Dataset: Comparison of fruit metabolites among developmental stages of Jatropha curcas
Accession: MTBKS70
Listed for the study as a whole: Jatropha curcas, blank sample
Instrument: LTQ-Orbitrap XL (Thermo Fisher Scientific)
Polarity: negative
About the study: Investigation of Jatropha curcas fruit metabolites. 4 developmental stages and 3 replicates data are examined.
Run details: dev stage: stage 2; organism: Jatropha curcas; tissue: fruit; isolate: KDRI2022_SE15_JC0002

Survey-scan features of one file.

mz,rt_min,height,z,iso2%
642.697,5.68,1.5e5,-,-
428.847,5.68,1.4e5,-,-
628.864,5.68,1.2e5,-,-
171.006,5.71,9.0e5,-,-
202.012,5.71,8.8e5,-,-
548.898,5.71,8.5e5,-,-
176.936,5.71,7.6e5,-,-
284.098,5.71,6.4e5,-,-
268.983,5.71,5.4e5,-,-
646.875,5.71,5.1e5,-,-
104.035,5.71,4.5e5,-,-
268.879,5.71,3.4e5,-,-
454.976,5.71,3.2e5,-,-
232.893,5.71,3.2e5,-,-
486.898,5.71,3.0e5,-,-
316.939,5.71,2.8e5,-,-
488.877,5.71,2.4e5,-,-
366.960,5.71,2.4e5,-,-
684.831,5.71,2.3e5,-,-
492.931,5.71,2.2e5,-,-
330.870,5.71,2.1e5,-,-
401.022,5.71,1.8e5,-,-
196.951,5.71,1.8e5,-,-
318.936,5.71,1.7e5,-,-
430.854,5.71,1.7e5,-,-
590.908,5.71,1.6e5,-,-
394.955,5.71,1.5e5,-,-
544.056,5.71,1.4e5,-,-
404.916,5.71,1.3e5,-,-
294.927,5.71,1.3e5,-,-
502.892,5.71,1.1e5,-,-
510.942,5.73,9.6e5,-,-
356.999,5.73,9.0e5,-,-
333.059,5.73,7.6e5,-,-
170.902,5.73,5.7e5,-,-
351.069,5.73,5.3e5,-,-
241.012,5.73,3.6e5,-,-
317.055,5.73,3.2e5,-,-
615.117,5.73,3.2e5,1,-
399.025,5.73,2.9e5,-,-
606.073,5.73,2.7e5,1,-
385.062,5.73,2.1e5,-,-
184.986,5.73,2.1e5,-,-
338.988,5.73,1.9e5,-,-
229.023,5.73,1.9e5,-,-
300.049,5.73,1.9e5,-,-
517.140,5.73,1.5e5,-,-
172.899,5.73,1.4e5,-,-
162.041,5.73,1.2e5,-,-
672.995,5.73,1.2e5,-,-
713.094,5.73,1.1e5,-,-
550.895,5.73,1.0e5,-,-
710.950,5.73,1.0e5,-,-
519.051,5.73,1.0e5,-,-
273.038,5.73,9.9e4,-,-
288.965,5.76,6.6e5,-,-
593.028,5.76,5.2e5,-,-
421.075,5.76,4.7e5,-,-
290.962,5.76,4.1e5,-,-
284.029,5.76,3.1e5,-,-
246.038,5.76,3.0e5,-,-
575.018,5.76,2.6e5,-,-
108.902,5.76,2.4e5,-,-
323.038,5.76,2.1e5,-,-
110.899,5.76,1.5e5,-,-
553.117,5.76,1.4e5,-,-
256.936,5.76,1.4e5,-,-
186.052,5.76,1.4e5,-,-
531.028,5.76,1.4e5,-,-
148.062,5.76,1.3e5,-,-
214.049,5.76,1.2e5,-,-
328.125,5.76,1.2e5,-,-
218.033,5.79,8.6e5,-,-
217.037,5.79,4.5e5,-,-
205.963,5.79,3.4e5,-,-
392.060,5.79,2.6e5,-,-
134.943,5.79,2.1e5,-,-
448.026,5.79,2.0e5,-,-
501.872,5.79,1.7e5,-,-
304.044,5.79,1.7e5,-,-
403.895,5.79,1.3e5,-,-
386.026,5.79,1.2e5,-,-
147.030,5.81,1.0e6,1,-
267.963,5.81,1.0e6,-,-
129.019,5.81,6.2e5,-,-
265.068,5.81,5.6e5,-,-
463.916,5.81,4.7e5,-,-
401.000,5.81,3.4e5,-,-
303.023,5.81,2.8e5,-,-
474.146,5.81,2.3e5,-,-
537.062,5.81,2.2e5,-,-
498.977,5.81,2.0e5,-,-
363.044,5.81,1.9e5,-,-
274.937,5.81,1.8e5,-,-
115.004,5.81,1.5e5,-,-
372.914,5.81,1.3e5,-,-
303.939,5.81,1.1e5,-,-
481.139,5.81,1.1e5,-,-
207.960,5.81,1.1e5,-,-
425.106,5.81,1.1e5,-,-
